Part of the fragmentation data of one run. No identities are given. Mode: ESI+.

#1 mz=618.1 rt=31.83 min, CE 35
236.0/8
264.0/55
321.0/8
386.1/17
393.1/25
468.1/16
489.2/100
498.2/11
543.2/32
600.1/11

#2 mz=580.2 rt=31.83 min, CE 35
232.1/20
250.0/39
268.2/75
400.1/39
412.0/17
418.1/29
448.2/51
449.2/21
562.2/100
563.2/41

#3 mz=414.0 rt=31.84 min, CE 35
281.1/9
294.0/20
301.2/9
324.0/100
378.2/5
395.2/15
396.1/16
404.8/4

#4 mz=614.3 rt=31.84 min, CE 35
387.6/34
434.1/86
452.5/40
463.3/31
568.1/40
569.8/69
578.3/32
587.8/59
596.5/63
599.0/100

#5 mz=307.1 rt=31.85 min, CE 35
139.0/9
145.0/8
155.0/9
169.0/6
181.0/5
253.1/5
260.9/8
271.0/26
288.5/13
289.1/100

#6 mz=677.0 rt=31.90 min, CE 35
193.0/29
263.9/78
322.1/28
386.0/14
489.1/100
515.3/17
583.0/24
638.9/14
658.4/42
659.2/25

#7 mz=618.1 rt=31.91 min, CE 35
236.0/7
264.1/65
321.0/9
386.0/13
393.0/33
468.2/16
489.1/100
498.2/13
543.1/28
600.2/6

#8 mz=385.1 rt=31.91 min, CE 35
259.0/15
264.9/9
277.0/46
295.0/86
306.9/6
325.0/73
331.0/5
337.0/6
349.2/33
367.0/100

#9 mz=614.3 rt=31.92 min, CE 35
200.4/20
283.2/31
290.2/100
307.4/24
364.3/17
498.4/25
502.3/27
526.1/31
596.2/23
602.7/54

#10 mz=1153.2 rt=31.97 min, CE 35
433.3/15
577.0/25
831.3/18
849.3/40
864.6/18
983.3/70
1000.5/19
1001.2/100
1134.0/15
1135.2/73

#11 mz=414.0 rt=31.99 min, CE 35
235.1/5
252.2/5
281.2/8
293.9/18
301.2/16
324.0/100
368.0/6
377.7/6
395.3/9
396.0/23

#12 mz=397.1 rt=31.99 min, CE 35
185.1/24
235.0/100
253.5/13
271.0/24
307.1/30
328.1/15
351.1/18
374.1/10
378.5/29
379.3/62

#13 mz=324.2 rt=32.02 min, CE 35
268.1/100

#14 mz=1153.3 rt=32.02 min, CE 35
577.2/26
679.3/27
831.1/28
849.2/66
865.1/28
965.3/44
983.3/35
1001.2/100
1117.4/25
1134.9/71

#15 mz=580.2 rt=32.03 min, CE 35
232.1/15
238.1/15
250.0/38
268.1/42
400.2/19
412.0/15
430.2/12
448.2/18
544.1/19
562.2/100

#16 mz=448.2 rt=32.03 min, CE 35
148.0/6
172.0/4
232.2/24
250.2/64
268.2/100
286.1/33
313.3/6
328.3/6
412.2/14
430.3/94

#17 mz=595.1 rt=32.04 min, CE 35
247.1/52
271.2/11
289.0/23
301.0/49
307.1/34
409.1/38
425.1/10
427.1/100
443.2/23
577.0/34

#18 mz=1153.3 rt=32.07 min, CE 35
407.2/17
425.1/20
576.9/20
695.3/24
849.2/47
865.1/40
965.2/22
983.2/66
1001.2/100
1135.1/81

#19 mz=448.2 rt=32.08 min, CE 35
172.2/16
232.0/24
250.1/54
268.1/100
285.9/33
352.3/6
406.6/5
412.1/14
430.2/88
439.4/5

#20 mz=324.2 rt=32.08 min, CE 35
268.2/100

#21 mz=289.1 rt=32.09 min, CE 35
126.8/31
134.9/16
139.0/10
162.9/10
199.1/10
222.9/13
240.8/18
253.1/33
261.1/32
271.0/100

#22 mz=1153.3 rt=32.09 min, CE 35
577.2/37
849.2/58
850.3/23
865.0/68
965.2/25
983.2/48
1001.2/100
1002.2/60
1135.1/48
1136.3/55

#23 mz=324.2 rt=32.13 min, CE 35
268.1/100

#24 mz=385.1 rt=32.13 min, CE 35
259.0/18
265.0/7
276.9/50
295.0/94
306.9/9
325.1/62
336.9/6
349.0/40
367.1/100

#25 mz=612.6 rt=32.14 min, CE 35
287.3/57
450.3/58
479.4/100
480.3/60
507.7/58
535.0/39
557.7/35
566.9/37
594.2/97
595.3/64

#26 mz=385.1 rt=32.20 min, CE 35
259.0/14
265.0/6
277.0/48
295.0/96
307.0/10
324.9/76
337.0/5
349.0/50
366.4/6
367.1/100

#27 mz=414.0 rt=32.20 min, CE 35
235.0/4
294.0/18
301.0/6
324.0/100
377.9/5
395.9/20

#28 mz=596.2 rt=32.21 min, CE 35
299.1/4
303.2/5
311.1/22
329.1/38
449.2/47
458.1/100
467.1/21
503.1/6
521.3/12
578.1/17

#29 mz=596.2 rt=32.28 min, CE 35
303.1/5
311.1/25
329.1/49
440.3/5
449.1/48
458.1/100
467.2/28
503.3/5
521.3/17
578.2/20

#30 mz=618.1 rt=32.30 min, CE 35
264.0/55
297.0/5
321.1/7
339.2/7
386.0/22
393.0/18
468.2/14
489.2/100
543.2/38
600.3/11

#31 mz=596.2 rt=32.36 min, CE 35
299.1/5
303.1/5
311.1/13
329.1/40
449.1/35
458.1/100
467.0/23
521.1/13
578.1/16

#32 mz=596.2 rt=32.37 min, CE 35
312.1/14
329.0/31
330.2/38
449.1/13
450.2/41
458.0/44
459.2/100
468.1/30
522.3/23
579.1/31

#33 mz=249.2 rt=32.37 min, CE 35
114.8/34
116.9/15
173.0/100
174.9/9
193.1/4
203.1/6
221.0/7
231.0/25

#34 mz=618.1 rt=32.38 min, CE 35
264.0/61
321.2/8
339.0/9
386.1/26
393.0/31
455.3/9
468.2/17
489.1/100
543.2/32
600.0/9

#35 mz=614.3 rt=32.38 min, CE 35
371.6/16
406.2/16
434.2/24
453.3/49
495.3/100
534.2/29
539.4/15
596.1/24
597.2/81
605.3/17

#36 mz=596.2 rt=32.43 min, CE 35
312.1/8
329.0/27
330.1/37
450.2/23
458.2/53
459.2/100
467.2/8
468.1/18
522.1/19
579.1/14

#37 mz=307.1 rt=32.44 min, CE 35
139.0/22
144.9/7
151.0/19
168.9/5
181.0/4
241.0/5
261.0/8
271.1/17
289.0/100

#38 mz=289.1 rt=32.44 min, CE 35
127.0/40
211.0/14
222.9/23
225.0/12
240.9/20
243.0/13
253.0/37
261.1/16
270.6/29
271.2/100

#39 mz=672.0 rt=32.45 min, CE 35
216.3/40
304.0/42
327.1/54
491.3/55
501.6/40
526.3/48
540.2/56
582.0/47
595.3/40
608.9/100

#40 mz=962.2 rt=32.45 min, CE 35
709.6/36
782.1/39
943.9/100

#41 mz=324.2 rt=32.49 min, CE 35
268.1/100

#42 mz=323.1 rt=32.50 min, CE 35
185.0/100
305.2/7

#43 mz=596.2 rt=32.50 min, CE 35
312.1/9
329.1/31
330.2/40
450.1/29
458.1/38
459.2/100
467.2/11
468.2/25
522.3/20
579.3/22

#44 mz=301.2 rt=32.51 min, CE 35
115.0/10
158.0/13
175.0/16
217.1/9
262.5/38
263.3/7
271.7/69
283.5/71
284.3/17
292.4/100

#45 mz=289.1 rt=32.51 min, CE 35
126.9/29
135.0/7
145.0/7
168.9/8
222.9/15
240.9/13
243.0/10
253.1/24
261.1/14
271.1/100

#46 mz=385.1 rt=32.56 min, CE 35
259.1/19
265.0/8
276.9/57
294.9/84
307.0/10
325.0/68
337.0/5
349.1/37
367.0/100

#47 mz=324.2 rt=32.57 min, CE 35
268.2/100

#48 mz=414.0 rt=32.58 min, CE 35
294.0/17
301.0/6
306.0/5
324.1/100
396.0/19

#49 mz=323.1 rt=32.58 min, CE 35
185.0/100
304.2/6
305.2/5

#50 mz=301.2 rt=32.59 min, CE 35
114.9/8
157.0/6
158.0/13
175.0/15
217.2/8
262.5/35
263.3/6
271.7/64
283.8/80
292.4/100

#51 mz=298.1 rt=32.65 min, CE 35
135.9/100
163.0/8

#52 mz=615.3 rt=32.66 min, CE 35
453.3/100

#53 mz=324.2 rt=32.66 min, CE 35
268.2/100

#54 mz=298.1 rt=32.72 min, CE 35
135.9/100
163.0/6

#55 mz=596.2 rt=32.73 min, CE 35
311.1/7
329.1/45
440.2/4
449.1/18
458.1/100
467.1/17
521.3/12
578.1/9

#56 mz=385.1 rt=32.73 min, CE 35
258.9/13
264.9/8
276.9/46
294.9/91
307.0/10
325.1/82
331.2/4
337.0/6
349.1/47
367.1/100

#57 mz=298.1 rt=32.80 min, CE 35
135.9/100
163.0/7

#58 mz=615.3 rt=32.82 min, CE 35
453.3/100

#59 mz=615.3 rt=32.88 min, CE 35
453.3/100

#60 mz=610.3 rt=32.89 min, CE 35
250.9/100
412.2/15
413.0/31
430.5/15
445.1/12
447.3/11
448.2/30
564.4/11
574.9/23
593.0/24

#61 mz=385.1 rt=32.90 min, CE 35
259.0/14
265.0/13
277.0/42
295.0/95
306.9/8
325.1/67
336.9/7
349.0/42
367.0/100

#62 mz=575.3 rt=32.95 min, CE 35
395.2/100
396.2/16
397.4/9
413.3/24
414.4/10
450.3/5
455.1/6
557.3/7

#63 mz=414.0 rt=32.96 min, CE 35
281.1/38
282.1/16
294.1/18
301.1/7
324.0/100
395.5/14
396.3/16

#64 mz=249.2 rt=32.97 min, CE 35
100.9/6
114.9/37
116.9/16
172.9/100
175.0/11
189.1/5
193.0/6
202.9/6
221.1/8
231.1/22

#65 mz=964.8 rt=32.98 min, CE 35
879.0/100
883.4/21
928.1/40

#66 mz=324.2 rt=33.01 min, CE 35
268.1/100

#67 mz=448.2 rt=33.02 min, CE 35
259.1/100
277.1/8
284.1/50
301.1/69
302.1/10
319.2/35
388.1/11
406.3/51
430.2/56
431.2/14

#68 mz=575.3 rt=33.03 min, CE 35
395.2/100
396.3/4
397.4/15
413.2/20

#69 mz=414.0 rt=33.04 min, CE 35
281.2/52
282.2/32
294.0/22
301.1/19
302.3/5
324.0/100
369.0/5
395.5/18
396.2/21

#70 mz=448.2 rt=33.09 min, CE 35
259.1/100
277.1/11
284.2/53
301.1/75
302.1/9
319.2/32
388.3/10
406.3/47
430.2/60
431.2/13

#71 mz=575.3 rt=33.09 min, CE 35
395.3/100
396.3/9
397.4/10
413.3/26
455.1/9
557.4/7

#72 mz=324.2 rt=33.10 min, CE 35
268.2/100

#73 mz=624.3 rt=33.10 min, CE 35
191.1/20
209.1/53
254.1/7
330.1/38
370.9/10
492.1/100

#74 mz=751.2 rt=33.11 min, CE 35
589.2/100

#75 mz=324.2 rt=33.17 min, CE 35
268.1/100

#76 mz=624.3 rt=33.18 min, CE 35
191.1/16
209.0/50
254.1/5
330.2/21
370.7/11
462.3/4
492.1/100
606.1/4

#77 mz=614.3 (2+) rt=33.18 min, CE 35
306.3/61
307.4/50
427.0/57
445.9/70
455.1/50
484.8/66
515.9/60
564.4/61
596.1/100
597.7/75

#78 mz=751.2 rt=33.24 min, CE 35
589.2/100

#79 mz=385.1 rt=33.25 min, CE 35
259.0/13
265.1/7
276.9/41
295.0/98
306.9/11
325.0/81
348.9/43
367.1/100

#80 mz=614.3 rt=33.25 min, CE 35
247.2/40
268.8/35
290.3/27
341.7/24
452.1/33
453.3/33
533.9/75
595.9/60
597.3/83
605.4/100

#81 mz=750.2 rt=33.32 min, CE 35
589.2/100

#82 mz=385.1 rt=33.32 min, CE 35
259.0/17
265.1/10
277.0/45
294.9/80
307.1/8
325.0/65
337.0/4
349.0/45
367.0/100

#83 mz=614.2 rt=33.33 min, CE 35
323.4/69
438.9/93
515.6/96
522.3/79
523.9/60
581.3/73
588.9/94
595.9/59
596.9/100
604.2/91

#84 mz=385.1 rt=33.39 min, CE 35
259.0/15
264.9/10
276.9/55
295.0/88
307.0/7
325.0/67
330.9/5
337.0/4
349.1/37
367.0/100

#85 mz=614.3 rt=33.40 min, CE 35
307.4/45
327.4/82
333.1/91
438.2/51
440.4/41
467.2/68
547.0/100
550.4/49
595.3/68
597.2/42

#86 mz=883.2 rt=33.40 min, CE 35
407.3/22
413.0/26
425.0/20
576.9/28
579.2/24
593.0/100
713.2/36
715.3/27
756.7/37
801.8/34

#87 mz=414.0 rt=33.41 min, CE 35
294.1/16
301.1/8
324.1/100
395.8/23

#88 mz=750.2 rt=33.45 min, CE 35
589.2/100

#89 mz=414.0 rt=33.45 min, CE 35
294.1/13
301.2/8
324.1/100
395.6/24
396.3/7

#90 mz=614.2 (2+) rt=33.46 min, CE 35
248.8/35
302.1/54
385.6/37
415.3/41
441.3/100
455.4/54
578.4/36
584.5/46
596.8/48
758.0/48

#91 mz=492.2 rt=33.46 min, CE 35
173.0/7
191.1/24
209.1/100
248.0/4
330.2/64
360.6/5
410.9/7

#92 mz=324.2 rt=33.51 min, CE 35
268.1/100

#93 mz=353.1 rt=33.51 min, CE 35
184.9/100
191.0/9
335.2/5

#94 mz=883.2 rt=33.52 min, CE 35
287.1/9
407.2/24
425.1/45
443.1/17
533.2/14
577.0/18
579.2/21
593.1/100
730.9/29
847.1/9

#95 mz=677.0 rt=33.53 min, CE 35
335.2/34
471.5/21
515.4/40
516.2/42
523.9/18
535.0/37
618.1/18
635.3/67
650.6/30
658.4/100

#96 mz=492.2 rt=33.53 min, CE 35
173.1/8
191.1/37
209.0/100
330.1/57

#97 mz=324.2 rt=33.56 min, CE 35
162.0/5
268.1/100

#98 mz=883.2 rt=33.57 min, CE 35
287.2/31
289.2/27
407.2/64
425.1/31
449.3/27
551.3/31
575.1/41
577.2/42
593.1/100
713.2/32

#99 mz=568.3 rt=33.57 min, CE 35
175.0/56
190.9/22
209.2/65
371.2/100
406.1/49
439.2/34
483.3/24
493.1/18
532.8/24
550.3/39

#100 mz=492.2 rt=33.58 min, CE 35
173.1/4
191.1/46
209.0/100
330.1/63
447.2/6
474.1/5

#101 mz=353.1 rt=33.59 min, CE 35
184.9/100
191.1/11
335.1/5

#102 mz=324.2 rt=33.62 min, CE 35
162.0/9
268.1/100

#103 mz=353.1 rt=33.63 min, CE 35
185.0/100
190.9/10
335.2/6

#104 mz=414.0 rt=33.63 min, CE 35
294.0/18
301.3/10
324.0/100
395.3/9
396.1/19

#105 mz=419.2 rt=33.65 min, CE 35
158.0/28
175.1/11
217.1/17
323.2/12
345.2/42
357.4/100
366.3/13
384.3/15
401.3/78
402.3/17

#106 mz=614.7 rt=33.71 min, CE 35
453.2/60
453.8/52
493.7/40
495.3/61
507.2/31
560.3/67
571.3/85
579.3/47
596.0/100
600.1/47

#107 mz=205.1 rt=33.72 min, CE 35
188.0/100

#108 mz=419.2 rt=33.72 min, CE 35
158.1/40
175.1/15
217.2/26
322.4/13
345.3/55
357.3/100
366.1/20
384.3/25
401.3/75
402.3/17

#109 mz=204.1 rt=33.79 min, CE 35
188.0/100

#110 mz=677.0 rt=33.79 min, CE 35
264.1/44
409.9/36
441.8/56
469.2/71
515.3/79
587.1/71
613.3/52
633.7/56
658.0/100
659.3/88

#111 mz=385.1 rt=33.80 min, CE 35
259.0/12
265.0/10
277.0/47
295.0/100
307.1/10
325.0/75
337.0/4
348.9/35
365.8/5
367.1/100

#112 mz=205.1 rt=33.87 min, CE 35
188.0/100

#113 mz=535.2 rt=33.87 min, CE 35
169.9/7
188.1/63
205.1/100
268.1/7
373.3/42
463.3/7
475.4/6
517.3/13
519.3/10
535.1/7

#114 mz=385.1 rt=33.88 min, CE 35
259.0/8
265.0/7
276.9/40
295.0/84
307.1/9
325.0/58
349.1/36
367.1/100

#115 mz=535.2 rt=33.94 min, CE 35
188.1/36
205.1/100
319.3/14
373.2/27
445.3/14
478.0/8
490.8/8
499.2/10
503.0/7
506.0/13

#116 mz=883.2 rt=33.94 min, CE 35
424.7/20
425.3/30
455.5/21
575.1/28
577.1/56
578.9/28
593.2/100
715.1/23
730.9/27
837.0/28

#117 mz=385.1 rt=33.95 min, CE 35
259.0/13
265.1/7
277.0/39
295.0/100
306.9/11
325.1/69
336.9/6
349.0/39
367.0/100

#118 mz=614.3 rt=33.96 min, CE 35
307.5/46
401.7/54
403.4/39
422.3/48
518.4/45
549.9/47
578.5/56
596.3/41
597.2/100
605.5/37

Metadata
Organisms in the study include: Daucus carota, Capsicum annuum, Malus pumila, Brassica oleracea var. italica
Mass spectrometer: LTQ-FT (Thermo Fisher Scientific)
This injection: isolate: KDRI2022_SE62_KP007; organism: Vitis sp.; tissue: flesh of fruit
Dataset: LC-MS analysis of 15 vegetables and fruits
